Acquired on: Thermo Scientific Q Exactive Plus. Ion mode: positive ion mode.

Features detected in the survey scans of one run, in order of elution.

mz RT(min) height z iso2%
266.1752 5.79 6.6e5 1 -
346.1974 5.82 2.5e6 1 -
367.1964 5.83 7.1e5 1 -
326.1811 5.83 4.8e5 1 -
298.1498 5.84 2.1e6 1 -
113.9638 5.84 1.2e6 - -
334.1397 5.84 6.1e5 1 -
193.1435 5.86 9.3e5 1 -
448.2752 5.86 1.1e6 1 4
393.2092 5.86 1.0e6 1 -
113.9638 5.89 1.2e6 - -
377.1457 5.92 2.4e6 1 2
238.2015 5.93 5.2e5 1 -
206.0848 5.94 9.2e5 1 -
430.2648 5.97 1.5e6 1 -
303.1917 5.97 5.8e5 1 -
385.2069 5.99 1.4e6 1 -
269.1748 6.00 1.8e6 1 -
222.0764 6.00 7.7e5 1 -
231.1130 6.01 2.5e6 1 -
245.1862 6.02 1.5e6 1 -
245.0956 6.02 6.8e5 - -
304.2119 6.04 8.4e5 2 -
383.2588 6.04 4.8e5 2 -
314.2173 6.06 6.8e5 1 -
267.1804 6.07 7.4e5 1 -
317.2072 6.07 5.0e5 1 -
296.1705 6.10 1.4e6 1 -
416.2126 6.10 5.1e5 1 -
358.2435 6.11 3.7e6 1 2
439.1645 6.11 1.2e6 1 -
341.2171 6.11 7.5e5 1 -
298.1862 6.13 7.2e5 1 -
123.0441 6.14 4.6e5 - -
162.0551 6.17 1.2e6 1 -
492.3013 6.17 9.9e5 1 -
411.2225 6.18 6.4e5 1 -
460.3115 6.19 3.1e6 1 4
311.1701 6.19 1.2e6 1 -
414.0485 6.20 2.0e6 1 90
